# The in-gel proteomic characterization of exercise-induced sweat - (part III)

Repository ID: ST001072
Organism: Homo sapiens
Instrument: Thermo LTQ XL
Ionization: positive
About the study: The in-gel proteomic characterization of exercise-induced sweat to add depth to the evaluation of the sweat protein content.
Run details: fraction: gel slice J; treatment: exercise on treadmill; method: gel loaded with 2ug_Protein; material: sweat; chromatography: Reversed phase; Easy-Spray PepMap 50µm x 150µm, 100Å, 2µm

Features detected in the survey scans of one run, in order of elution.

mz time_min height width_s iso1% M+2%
1004.991 34.78 6.1e5 24 71 -
854.518 34.78 4.4e5 29 41 -
862.946 34.86 1.2e6 18 95 -
970.968 35.09 8.8e5 18 114 -
912.485 35.27 3.6e7 23 - -
378.201 35.27 4.9e6 23 - -
523.772 35.27 2.6e6 16 - -
923.475 35.27 2.3e6 12 119 -
836.402 35.27 2.2e6 19 - -
1823.963 35.27 2.1e6 19 - -
1333.687 35.27 2.0e6 16 - -
1825.970 35.27 1.3e6 16 38 -
491.284 35.27 1.2e6 30 - -
725.392 35.27 9.4e5 26 - -
861.961 35.27 7.9e5 16 - -
476.260 35.27 7.3e5 16 - -
820.928 35.27 7.0e5 23 84 -
401.238 35.27 6.9e5 12 - -
914.993 35.27 6.5e5 23 - -
700.347 35.27 6.3e5 12 - -
520.956 35.27 6.2e5 16 - -
574.976 35.27 6.0e5 12 - -
813.921 35.27 5.6e5 33 75 -
914.491 35.34 2.6e6 23 - -
1049.607 35.40 1.2e6 11 - -
805.925 35.46 2.2e8 16 87 -
642.386 35.46 7.8e7 39 71 -
1610.842 35.46 3.2e7 16 87 44
842.507 35.46 3.1e7 39 - -
1038.580 35.46 2.2e7 19 57 19
1198.611 35.46 1.8e7 16 58 23
357.248 35.46 1.3e7 19 19 -
413.238 35.46 7.1e6 19 21 -
573.268 35.46 6.6e6 16 24 -
599.808 35.46 6.2e6 16 58 -
1368.716 35.46 4.7e6 19 71 32
385.243 35.46 4.2e6 19 18 -
470.332 35.46 3.6e6 16 21 -
816.914 35.46 3.6e6 23 77 -
844.512 35.46 3.6e6 43 - -
1254.601 35.46 3.3e6 16 - -
470.186 35.46 3.2e6 19 23 -
569.255 35.46 3.1e6 19 29 -
729.285 35.46 2.6e6 16 27 -
367.233 35.46 2.6e6 19 19 -
1001.488 35.46 2.5e6 19 82 -
387.270 35.46 2.5e6 31 17 -
684.861 35.46 2.4e6 19 - -
796.920 35.46 2.4e6 16 79 -
630.217 35.46 2.1e6 16 24 -
682.338 35.46 2.1e6 19 - -
824.897 35.46 1.9e6 23 79 -
395.227 35.46 1.8e6 19 20 -
545.273 35.46 1.7e6 19 25 -
1141.516 35.46 1.5e6 19 64 -
1632.821 35.46 1.4e6 23 64 56
519.793 35.46 1.4e6 16 49 -
555.257 35.46 1.3e6 19 - -
399.150 35.46 1.3e6 19 - -
941.527 35.46 1.2e6 19 42 -
559.179 35.46 1.1e6 16 - -
1256.605 35.46 1.1e6 16 - -
1042.448 35.46 9.9e5 16 54 -
569.400 35.46 8.9e5 16 - -
640.437 35.46 8.9e5 19 - -
1311.695 35.46 8.7e5 19 80 -
488.143 35.46 7.7e5 15 - -
711.474 35.46 7.6e5 19 - -
367.196 35.46 7.2e5 47 - -
826.500 35.46 7.1e5 23 - -
656.350 35.46 6.7e5 23 128 -
1012.476 35.46 6.6e5 19 - -
482.259 35.46 6.2e5 19 - -
355.233 35.46 6.0e5 23 - -
971.412 35.46 5.6e5 19 - -
1123.507 35.46 5.0e5 19 - -
1283.765 35.53 7.8e7 39 72 27
944.490 35.53 1.2e7 23 153 -
1084.652 35.53 9.1e6 39 - -
601.365 35.53 6.6e6 35 - -
513.301 35.53 4.2e6 35 - -
533.322 35.53 2.6e6 31 - -
701.436 35.53 2.0e6 35 - -
550.267 35.53 1.7e6 23 - -
653.376 35.53 1.5e6 62 - -
773.476 35.53 1.4e6 31 19 -
443.268 35.53 1.2e6 35 - -
1287.776 35.53 1.1e6 35 - -
384.223 35.53 9.8e5 23 - -
414.269 35.53 6.8e5 35 - -
832.882 35.53 5.7e5 23 45 -
641.342 35.53 5.4e5 27 79 -
385.206 35.53 5.3e5 43 - -
1168.593 35.53 4.6e5 77 - -
642.923 35.53 4.4e5 23 - -
812.931 35.60 1.9e7 15 83 -
709.120 35.60 5.4e6 23 - -
708.870 35.60 5.3e6 32 62 -
708.619 35.60 3.6e6 32 53 -
1624.857 35.60 2.3e6 15 82 53
798.372 35.60 1.9e6 27 38 -
832.438 35.60 1.6e6 19 82 -
1212.626 35.60 1.5e6 11 53 -
897.440 35.60 1.2e6 35 - -
881.972 35.60 1.1e6 23 92 -
968.015 35.60 1.1e6 27 79 -
775.897 35.60 9.6e5 32 111 -
584.799 35.60 6.2e5 87 71 -
817.895 35.60 6.1e5 35 78 -
917.992 35.60 5.9e5 42 - -
669.322 35.60 5.7e5 79 - -
503.300 35.60 5.6e5 35 - -
633.871 35.60 5.3e5 27 90 -
526.260 35.60 4.7e5 58 - -
661.359 35.60 4.5e5 45 73 -
1416.232 35.60 4.3e5 38 185 -
712.390 35.66 4.7e5 35 - -
989.012 35.72 1.2e7 15 106 -
949.494 35.72 1.1e6 19 - -
741.433 35.72 8.5e5 19 - -
1030.630 35.72 5.2e5 45 53 -
660.011 35.72 5.1e5 15 - -
688.334 35.78 2.5e6 16 - -
688.083 35.78 1.5e6 20 113 -
1364.669 35.78 1.5e6 16 57 25
653.877 35.78 1.0e6 40 - -
682.838 35.78 9.6e5 16 85 -
996.523 35.78 9.4e5 16 - -
688.835 35.78 7.3e5 24 - -
997.023 35.78 4.7e5 16 - -
833.384 35.78 4.6e5 44 - -
1284.267 35.85 8.2e6 24 36 -
941.478 35.85 1.5e6 41 124 -
1711.687 35.85 6.0e5 21 - -
827.905 35.85 4.7e5 54 52 -
761.729 35.92 2.8e6 13 143 -
961.499 35.92 8.4e5 13 64 -
756.056 35.92 4.3e5 13 - -
695.049 36.07 9.2e5 21 77 -
1042.070 36.07 5.8e5 27 126 -
881.922 36.16 3.5e6 21 103 -
821.909 36.16 4.9e5 27 108 -
1260.821 36.16 4.4e5 27 - -
928.489 36.24 9.7e5 22 123 -
692.367 36.24 8.0e5 27 47 -
692.617 36.24 5.2e5 42 - -
1284.266 36.34 2.5e6 22 - -
1036.065 36.34 5.4e5 42 - -
949.828 36.34 5.1e5 49 174 -
1070.041 36.53 5.1e5 21 54 -
791.381 36.62 8.9e5 26 - -
791.632 36.62 8.3e5 21 - -
959.453 36.78 7.8e5 21 - -
1217.587 36.96 2.3e6 16 - -
950.816 36.96 5.5e5 27 25 -
815.412 37.04 2.3e7 22 87 -
826.402 37.04 1.0e6 22 62 -
470.332 37.04 5.4e5 27 19 -
698.967 37.14 6.3e6 17 - -
698.766 37.14 6.0e6 17 - -
699.167 37.14 4.3e6 17 - -
698.566 37.14 3.7e6 17 37 -
699.367 37.14 2.6e6 17 - -
873.457 37.14 1.9e6 17 - -
873.707 37.14 1.3e6 17 - -
741.433 37.14 1.1e6 27 31 -
998.500 37.14 9.2e5 17 131 -
872.956 37.14 7.8e5 17 - -
961.458 37.22 1.9e6 17 - -
961.658 37.22 1.6e6 49 - -
961.858 37.22 1.6e6 17 - -
961.257 37.22 1.3e6 41 40 -
1086.524 37.22 1.0e6 17 - -
962.059 37.22 8.9e5 41 - -
811.996 37.22 6.8e5 35 - -
676.997 37.22 5.4e5 26 65 -
812.596 37.22 5.3e5 26 - -
961.057 37.22 4.9e5 29 - -
676.831 37.32 5.9e5 33 121 -
668.347 37.41 4.9e5 37 63 -
762.058 37.51 7.6e5 22 106 -
1014.743 37.51 7.3e5 60 104 -
1049.078 37.51 7.3e5 12 82 -
946.160 37.51 5.4e5 30 - -
1377.539 37.51 5.2e5 30 - -
627.851 37.56 1.2e8 38 - -
843.515 37.56 9.2e6 38 44 12
1276.675 37.56 2.9e6 27 83 28
554.327 37.56 1.0e6 32 74 -
1378.208 37.56 6.5e5 17 - -
1273.667 37.56 6.2e5 11 122 -
1292.641 37.56 6.1e5 11 118 -
639.827 37.56 6.0e5 27 - -
1254.696 37.62 2.0e8 24 79 28
1255.197 37.62 4.5e7 15 38 6
1283.765 37.62 4.1e6 65 65 -
1881.539 37.62 3.4e6 19 242 -
1008.574 37.62 1.6e6 32 - -
627.879 37.62 1.2e6 29 - -
1672.591 37.62 9.5e5 23 299 -
